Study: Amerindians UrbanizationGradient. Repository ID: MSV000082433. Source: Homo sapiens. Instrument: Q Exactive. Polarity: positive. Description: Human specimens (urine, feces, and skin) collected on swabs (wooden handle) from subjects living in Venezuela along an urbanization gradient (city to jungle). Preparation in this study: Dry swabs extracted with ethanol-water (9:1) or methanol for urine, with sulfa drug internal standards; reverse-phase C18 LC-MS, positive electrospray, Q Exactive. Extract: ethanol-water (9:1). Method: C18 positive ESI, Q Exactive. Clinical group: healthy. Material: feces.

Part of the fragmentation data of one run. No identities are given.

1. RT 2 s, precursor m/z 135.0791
ProductMz  Int. [%]
84.0320  12
93.0448  100
94.0527  81
107.0855  4
135.0793  66

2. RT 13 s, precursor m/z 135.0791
ProductMz  Int. [%]
84.0320  10
93.0449  100
94.0527  88
135.0793  65

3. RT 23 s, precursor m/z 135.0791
ProductMz  Int. [%]
84.0320  10
93.0449  100
94.0527  85
135.0793  65

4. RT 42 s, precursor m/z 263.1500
ProductMz  Int. [%]
70.0656  100
112.0871  44

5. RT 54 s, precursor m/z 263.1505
ProductMz  Int. [%]
70.0656  100
112.0871  53
143.1072  4
199.0643  21
217.0751  32
227.0593  8
245.0699  26

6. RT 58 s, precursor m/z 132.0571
ProductMz  Int. [%]
56.9654  16
71.0495  5
72.9375  17
88.0233  6
90.9479  8
97.0229  6
100.0357  6
109.0412  44
111.0376  4
113.9639  12
118.0465  100
120.0430  7
122.0194  6
127.0518  10

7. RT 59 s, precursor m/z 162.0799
ProductMz  Int. [%]
56.9653  7
84.9599  42
102.9704  10
109.0412  26
116.9662  11
118.0464  100
120.9809  6
127.0517  18
138.9856  5
139.9823  36
143.9969  5

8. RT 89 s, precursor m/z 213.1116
ProductMz  Int. [%]
93.0700  44
95.0857  40
107.0857  65
109.0651  33
111.0807  35
125.0598  43
125.0962  39
135.0806  52
149.0965  49
153.0912  77
167.0704  39
167.1070  42
195.1016  59
213.1102  100

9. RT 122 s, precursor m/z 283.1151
ProductMz  Int. [%]
70.0655  5
95.0493  1
99.0442  2
109.0650  1
112.0870  4
188.0706  1
205.1221  1
241.0162  1
243.0539  1
247.1333  1
259.0266  1
265.1404  16
266.1450  1
283.1140  100

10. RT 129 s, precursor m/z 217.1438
ProductMz  Int. [%]
55.0548  59
57.0340  28
67.0546  16
69.0703  15
79.0545  36
81.0701  23
83.0494  7
83.0857  34
97.1013  100
107.0856  40
125.0962  60
143.1068  7
153.0912  8
217.1455  79

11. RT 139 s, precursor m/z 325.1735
ProductMz  Int. [%]
83.0857  5
126.0914  9
136.0757  11
164.0707  100
165.0743  5
182.0813  67

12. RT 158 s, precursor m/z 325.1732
ProductMz  Int. [%]
126.0914  6
136.0758  12
164.0708  100
165.0743  5
182.0813  63

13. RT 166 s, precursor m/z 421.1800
ProductMz  Int. [%]
97.1013  5
125.0963  7
189.1122  6
233.0763  100
251.0872  10
355.1696  4
377.1444  5
383.1649  38
401.1755  24
421.1790  7

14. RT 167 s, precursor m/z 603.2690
ProductMz  Int. [%]
227.0590  18
245.0697  100
263.0801  54
415.1642  91
416.1674  5

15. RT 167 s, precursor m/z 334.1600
ProductMz  Int. [%]
107.0492  27
133.0649  50
145.0649  8
161.0598  6
187.0755  23
205.0860  13
239.1069  5
263.1064  18
281.1169  100
282.1201  7

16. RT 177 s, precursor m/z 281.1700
ProductMz  Int. [%]
93.0701  13
95.0492  13
95.0856  14
107.0857  16
109.0649  12
109.1011  13
119.0856  12
137.0961  20
141.0547  20
183.1017  19
245.1542  12
262.1789  18
263.1625  18
281.1702  100

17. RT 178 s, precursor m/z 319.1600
ProductMz  Int. [%]
101.0598  4
124.0758  5
148.0758  96
149.0815  4
166.0865  100
194.0813  55
231.1496  4
273.1596  27
301.1540  17
319.1583  4

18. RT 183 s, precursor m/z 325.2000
ProductMz  Int. [%]
81.0701  29
93.0699  28
95.0856  29
97.0649  29
99.0441  54
107.0856  33
109.0648  42
123.0805  41
125.0963  29
135.0805  30
165.0913  29
289.1797  36
307.1900  37
325.1987  100

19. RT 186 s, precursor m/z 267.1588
ProductMz  Int. [%]
81.0701  39
93.0700  39
99.0442  53
101.0598  45
105.0699  38
119.0857  50
121.1013  46
149.0963  46
189.1276  41
191.1068  42
209.1175  53
249.1483  46
249.1977  43
267.1568  100

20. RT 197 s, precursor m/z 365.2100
ProductMz  Int. [%]
83.0857  9
126.0914  15
162.0915  12
180.1020  100
181.1055  4
222.1127  21
240.1232  79
305.1855  13
347.1965  6

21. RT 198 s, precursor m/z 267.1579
ProductMz  Int. [%]
81.0701  52
93.0700  57
95.0856  57
99.0442  69
107.0857  52
119.0856  54
121.1013  77
183.1017  81
189.1277  48
191.1069  47
209.1174  83
231.1382  52
249.1485  76
267.1570  100

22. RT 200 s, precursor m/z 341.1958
ProductMz  Int. [%]
81.0701  59
83.0857  59
95.0855  71
99.0442  100
101.0598  83
107.0857  73
109.0650  79
111.0805  87
123.0805  69
125.0962  81
135.0805  89
153.0912  61
155.1068  74
341.1926  84

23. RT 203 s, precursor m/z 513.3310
ProductMz  Int. [%]
70.0655  100
112.0870  43
180.1024  4
513.3325  12

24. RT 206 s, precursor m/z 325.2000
ProductMz  Int. [%]
81.0701  55
83.0494  100
93.0700  58
95.0856  68
99.0442  52
99.0805  50
107.0856  53
109.0649  57
123.0805  71
135.0805  66
149.0962  52
289.1795  91
306.2065  64
307.1865  78

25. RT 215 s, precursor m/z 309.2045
ProductMz  Int. [%]
71.0495  43
93.0700  39
99.0441  100
107.0856  50
109.0649  43
121.1013  45
123.0805  54
125.0962  45
127.0755  39
163.1120  39
209.1538  49
273.1847  42
291.1940  81
309.2009  99

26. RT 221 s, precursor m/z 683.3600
ProductMz  Int. [%]
83.0857  6
126.0914  17
168.1021  12
176.1073  9
178.0865  12
194.1177  70
204.1022  35
220.0973  25
248.0921  5
266.1023  100
293.1859  10
303.1700  45
319.2016  17
391.1867  15

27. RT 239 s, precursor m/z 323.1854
ProductMz  Int. [%]
69.0702  21
81.0702  27
93.0699  24
95.0857  30
107.0856  35
109.0649  21
125.0963  28
135.0806  25
153.0913  31
192.1386  27
287.1640  26
305.1742  28
306.2064  27
323.1829  100

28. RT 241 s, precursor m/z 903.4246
ProductMz  Int. [%]
227.0591  4
245.0698  24
263.0801  14
283.0852  8
301.0955  23
471.1906  100
472.1939  8

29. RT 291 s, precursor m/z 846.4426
ProductMz  Int. [%]
119.0857  100
135.0805  29
281.1382  5
415.2120  14

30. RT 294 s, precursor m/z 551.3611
ProductMz  Int. [%]
124.0758  8
136.1122  71
180.1021  100
259.1805  56
305.1855  5

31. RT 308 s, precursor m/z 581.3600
ProductMz  Int. [%]
67.0546  9
81.0700  15
83.0857  8
93.0701  9
95.0856  14
97.1013  10
107.0855  13
109.1013  12
121.1012  9
125.0962  15
133.1013  11
149.0965  7
163.1120  7
581.3638  100

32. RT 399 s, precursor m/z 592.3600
ProductMz  Int. [%]
116.9719  17
131.9957  7
153.0209  6
157.9749  31
175.9854  100
185.0104  7
189.0058  8
190.0006  6
199.0013  32
199.0268  8
203.0216  8
213.0420  5
217.0382  9
409.2617  17

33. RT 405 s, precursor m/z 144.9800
ProductMz  Int. [%]
62.9295  16
103.9557  10
121.9663  100
144.9823  8

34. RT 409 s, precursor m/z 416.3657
ProductMz  Int. [%]
119.0859  8
150.0676  36
151.0756  100
152.0837  10
177.0913  5
191.1068  31
416.3653  96

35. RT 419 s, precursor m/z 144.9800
ProductMz  Int. [%]
62.9295  15
103.9556  11
121.9662  100
144.9823  7

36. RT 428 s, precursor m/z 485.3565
ProductMz  Int. [%]
119.0079  7
133.0237  100
147.0392  11
397.3064  6
485.3577  89

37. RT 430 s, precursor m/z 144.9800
ProductMz  Int. [%]
62.9295  15
103.9557  12
121.9663  100
144.9823  6

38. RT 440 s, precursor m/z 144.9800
ProductMz  Int. [%]
62.9295  17
103.9557  12
121.9663  100
144.9823  6

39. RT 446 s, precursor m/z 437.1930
ProductMz  Int. [%]
62.0116  2
63.9804  2
64.9780  4
89.9823  2
354.9742  3
364.8719  3
437.1927  100

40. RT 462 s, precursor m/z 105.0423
ProductMz  Int. [%]
60.0813  12
62.9295  7
64.0162  100
64.9277  9
88.0759  4
